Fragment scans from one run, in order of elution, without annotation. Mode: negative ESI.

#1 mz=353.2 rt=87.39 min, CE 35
#MZ|Height
196.8|2
225.2|3
259.3|6
285.4|2
290.9|9
309.2|7
317.3|3
335.3|100
336.5|9
337.4|20

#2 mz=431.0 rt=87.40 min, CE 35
#MZ|Height
169.0|80
281.0|100
282.2|40
311.4|26
339.3|72
387.4|76
388.3|30
413.4|56
414.3|45
431.2|34

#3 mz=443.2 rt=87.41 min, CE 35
#MZ|Height
259.2|27
273.1|29
283.3|27
337.5|27
353.3|32
363.4|100
376.4|27
387.4|71
397.4|47
425.1|86

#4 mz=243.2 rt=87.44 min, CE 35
#MZ|Height
89.0|25
171.1|19
181.1|15
183.3|9
197.0|77
199.1|20
206.8|12
225.2|100
225.9|17
227.2|22

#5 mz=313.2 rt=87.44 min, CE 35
#MZ|Height
185.2|22
197.2|15
199.1|16
233.3|11
251.3|27
253.2|23
267.4|10
269.3|20
295.2|100
297.3|9

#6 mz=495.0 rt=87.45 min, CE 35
#MZ|Height
427.1|2
431.1|100
456.3|4
458.4|4
476.5|3
477.7|2

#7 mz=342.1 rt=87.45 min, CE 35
#MZ|Height
179.0|12
179.9|7
185.0|11
200.1|5
297.3|13
311.4|6
323.3|100
324.3|28
325.3|24
326.2|13

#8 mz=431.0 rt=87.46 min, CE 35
#MZ|Height
168.9|88
281.1|75
282.1|43
303.1|49
364.6|59
374.2|48
385.0|56
386.4|57
413.3|100
414.3|50

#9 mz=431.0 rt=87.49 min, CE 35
#MZ|Height
169.0|77
231.0|6
281.1|100
339.3|5
341.4|4
371.3|4
386.5|5
394.2|6
412.3|10
413.4|9

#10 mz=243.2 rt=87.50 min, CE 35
#MZ|Height
88.9|64
171.2|22
181.2|19
183.0|15
197.2|68
199.2|29
207.1|17
213.2|11
225.1|100
225.9|36

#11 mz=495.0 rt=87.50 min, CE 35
#MZ|Height
431.1|100
456.4|4
459.2|3
477.3|6

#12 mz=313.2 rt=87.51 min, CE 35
#MZ|Height
185.0|9
197.2|9
199.1|19
241.3|9
251.4|17
253.2|19
267.3|11
269.3|31
295.2|100
313.1|6

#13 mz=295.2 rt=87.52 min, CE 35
#MZ|Height
155.1|34
160.9|14
183.1|100
185.1|11
197.1|14
233.2|18
251.3|43
253.1|10
277.3|82
279.2|15

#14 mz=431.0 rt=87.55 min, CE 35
#MZ|Height
169.0|100
219.0|5
231.1|8
281.1|81
339.5|11
341.2|14
384.7|7
387.0|8
412.3|6
413.4|6

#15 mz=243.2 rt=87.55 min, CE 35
#MZ|Height
88.9|57
171.1|15
175.0|7
181.2|19
197.3|21
199.2|25
215.0|10
225.1|100
225.7|7
227.1|13

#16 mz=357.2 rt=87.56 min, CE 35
#MZ|Height
187.0|3
257.3|5
283.2|4
285.2|3
295.5|3
299.3|6
315.3|4
323.2|8
339.3|100
341.3|21

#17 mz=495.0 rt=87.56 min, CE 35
#MZ|Height
431.1|100
456.1|4
458.2|4
459.3|5
476.6|4
477.4|3

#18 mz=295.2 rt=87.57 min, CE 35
#MZ|Height
139.1|13
155.1|31
183.1|94
197.0|9
235.3|11
237.2|10
239.4|9
251.2|37
253.2|18
277.2|100

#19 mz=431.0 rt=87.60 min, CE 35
#MZ|Height
169.0|72
219.1|8
231.0|17
281.0|100
339.4|7
341.2|7
384.4|7
399.2|6
412.7|11
413.5|16

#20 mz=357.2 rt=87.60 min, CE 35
#MZ|Height
185.1|7
229.2|5
257.4|5
271.2|4
297.2|4
299.3|8
315.2|5
323.2|13
339.2|100
341.4|16

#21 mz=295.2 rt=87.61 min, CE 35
#MZ|Height
113.1|10
139.2|10
155.1|18
160.9|8
183.1|100
235.2|9
251.3|41
267.2|9
277.2|95
279.2|13

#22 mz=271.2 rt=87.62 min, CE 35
#MZ|Height
171.1|7
193.1|4
211.3|6
216.0|4
225.2|77
227.1|37
228.9|4
235.2|20
253.3|100
255.2|24

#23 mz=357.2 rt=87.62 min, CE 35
#MZ|Height
286.3|2
313.3|2
340.8|8
341.4|100
343.5|3

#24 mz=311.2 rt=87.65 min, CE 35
#MZ|Height
183.0|100
184.1|16
197.0|10
243.2|10
247.3|13
248.8|7
249.4|18
267.3|19
293.1|54
311.3|12

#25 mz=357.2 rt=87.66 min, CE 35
#MZ|Height
185.1|4
215.1|4
229.2|4
285.2|5
299.4|4
315.1|3
321.4|3
323.3|4
339.3|100
341.2|20

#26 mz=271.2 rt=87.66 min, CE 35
#MZ|Height
209.3|7
211.0|11
213.2|12
225.3|51
227.2|45
235.3|14
243.0|10
251.3|13
253.2|100
255.1|8

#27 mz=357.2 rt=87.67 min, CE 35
#MZ|Height
315.2|3
341.3|100
343.3|6

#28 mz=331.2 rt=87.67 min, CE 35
#MZ|Height
197.2|5
251.2|5
253.2|11
268.2|6
285.4|9
287.2|14
295.2|12
297.5|8
303.0|7
313.3|100

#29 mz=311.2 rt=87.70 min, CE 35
#MZ|Height
183.0|100
184.0|18
197.0|9
239.1|6
243.2|14
247.3|5
249.1|30
267.3|12
293.2|39
311.2|14

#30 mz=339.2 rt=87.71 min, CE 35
#MZ|Height
183.0|62
184.0|8
253.1|5
275.4|4
295.1|11
311.3|6
320.6|9
321.3|100
323.4|28
339.3|5

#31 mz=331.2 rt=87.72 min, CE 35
#MZ|Height
251.3|5
259.2|9
269.5|5
283.0|4
285.2|8
287.1|7
295.2|8
303.4|7
313.4|100
315.5|4

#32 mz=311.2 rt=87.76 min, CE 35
#MZ|Height
183.0|100
184.1|11
197.1|8
198.0|11
239.1|9
247.2|13
249.2|37
267.4|11
293.2|55
311.2|22

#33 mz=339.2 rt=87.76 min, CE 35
#MZ|Height
179.1|4
183.1|42
184.0|8
197.0|4
253.1|4
271.1|5
275.3|4
295.2|8
321.3|100
323.3|41

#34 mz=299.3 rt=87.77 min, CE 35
#MZ|Height
185.0|11
237.2|40
239.1|10
253.1|36
254.2|8
255.2|58
263.1|9
279.1|8
281.2|100
283.2|28

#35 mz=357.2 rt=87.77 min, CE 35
#MZ|Height
340.3|4
341.4|100
342.4|3
343.3|5

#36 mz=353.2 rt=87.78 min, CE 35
#MZ|Height
259.3|7
309.4|4
317.2|5
325.3|4
335.2|100
336.2|7
337.3|16

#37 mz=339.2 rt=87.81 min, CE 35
#MZ|Height
183.0|67
184.0|7
198.1|5
225.0|4
271.5|8
285.2|4
295.3|10
321.3|100
323.2|36
339.3|5

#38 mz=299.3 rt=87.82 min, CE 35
#MZ|Height
237.3|26
239.3|19
251.1|8
253.1|46
255.3|37
263.1|12
263.8|14
271.1|23
281.2|100
283.2|18

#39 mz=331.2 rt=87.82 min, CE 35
#MZ|Height
243.4|12
251.2|9
253.3|10
269.3|16
271.0|11
285.2|12
288.8|7
295.2|10
299.2|6
313.3|100

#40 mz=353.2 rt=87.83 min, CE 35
#MZ|Height
183.0|4
259.3|10
277.2|2
309.4|2
317.3|2
325.1|2
335.3|100
336.7|7
337.4|12

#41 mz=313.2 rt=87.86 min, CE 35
#MZ|Height
183.2|10
197.3|60
199.2|31
213.2|8
249.3|7
251.3|51
253.3|37
267.4|6
269.2|36
295.3|100

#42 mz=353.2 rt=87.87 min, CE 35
#MZ|Height
183.1|5
259.3|12
299.2|3
307.2|3
309.3|5
317.0|7
325.3|7
334.8|6
335.4|100
337.4|15

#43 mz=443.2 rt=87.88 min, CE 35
#MZ|Height
293.0|100
324.0|50
353.3|31
363.3|44
374.0|25
387.4|46
407.1|21
424.6|51
425.6|38
443.0|16

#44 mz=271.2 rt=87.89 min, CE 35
#MZ|Height
181.1|7
211.4|9
225.3|18
227.2|39
229.1|7
235.2|20
242.9|5
251.3|5
253.1|100
255.3|19

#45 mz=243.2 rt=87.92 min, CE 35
#MZ|Height
125.1|16
147.8|14
171.2|23
181.1|32
197.2|83
199.1|45
202.9|16
225.1|100
226.1|23
227.1|43

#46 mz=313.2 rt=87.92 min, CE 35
#MZ|Height
185.0|13
197.2|44
199.3|14
249.2|12
251.2|47
253.3|34
267.2|8
269.2|26
295.3|100
297.2|8

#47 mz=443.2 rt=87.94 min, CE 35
#MZ|Height
243.0|14
293.0|100
337.3|14
353.4|18
363.4|33
374.1|13
387.4|49
397.2|14
424.8|18
425.5|62

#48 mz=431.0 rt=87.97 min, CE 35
#MZ|Height
168.9|78
281.0|100
334.9|18
341.2|24
351.3|18
387.4|23
394.3|17
401.1|15
407.7|15
413.4|44

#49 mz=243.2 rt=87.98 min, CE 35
#MZ|Height
88.9|9
139.0|18
181.2|16
185.1|15
197.1|58
199.2|38
207.1|19
225.2|100
226.6|7
227.3|10

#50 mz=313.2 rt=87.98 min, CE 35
#MZ|Height
183.1|10
185.1|9
197.3|34
199.2|37
251.2|45
253.3|21
267.3|8
269.3|48
295.3|100
297.2|9

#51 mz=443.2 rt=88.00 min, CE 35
#MZ|Height
293.0|93
324.2|32
325.4|21
353.3|27
363.3|42
387.5|100
389.0|35
396.9|22
424.8|29
425.5|38

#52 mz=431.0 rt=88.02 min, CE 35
#MZ|Height
168.9|58
281.2|100
340.5|32
341.3|33
342.4|34
359.5|19
375.2|20
385.1|42
412.1|21
413.3|97

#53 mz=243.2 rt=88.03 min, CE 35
#MZ|Height
127.1|18
181.1|27
183.1|11
197.3|59
199.1|47
207.1|14
215.3|28
225.0|100
225.9|24
227.2|12

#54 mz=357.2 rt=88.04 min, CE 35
#MZ|Height
185.0|4
229.2|7
263.3|5
271.1|5
285.4|7
299.4|7
315.2|4
323.2|10
339.3|100
341.1|16

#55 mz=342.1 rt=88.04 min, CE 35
#MZ|Height
179.0|15
180.0|9
185.1|7
295.3|7
297.4|25
313.3|6
323.3|100
324.3|39
325.3|27
326.0|8

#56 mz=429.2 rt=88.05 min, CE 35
#MZ|Height
188.8|20
276.1|24
325.4|27
339.3|21
341.3|27
355.2|22
383.3|100
385.0|35
409.1|25
411.3|72

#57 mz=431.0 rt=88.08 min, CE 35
#MZ|Height
169.0|100
281.0|95
313.3|19
331.2|18
339.4|16
340.3|22
387.2|29
403.4|20
412.3|35
413.3|86

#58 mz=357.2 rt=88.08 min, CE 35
#MZ|Height
269.1|4
285.4|5
297.1|6
299.1|7
301.1|3
313.3|4
315.3|3
323.2|9
339.3|100
341.4|22

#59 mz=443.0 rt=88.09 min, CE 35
#MZ|Height
293.1|100
294.0|9
353.3|28
374.2|10
387.5|19
397.3|11
398.2|10
407.3|10
424.4|20
425.3|29

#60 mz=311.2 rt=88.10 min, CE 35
#MZ|Height
169.9|4
183.0|100
184.0|18
197.1|8
239.3|4
243.3|11
249.3|31
267.2|12
293.2|38
311.3|13

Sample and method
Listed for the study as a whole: food metagenome, blank sample
Acquired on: LTQ-FT (Thermo Fisher Scientific)
Sample: organism: food metagenome; food: Lactic acid bacteria beverages
Dataset: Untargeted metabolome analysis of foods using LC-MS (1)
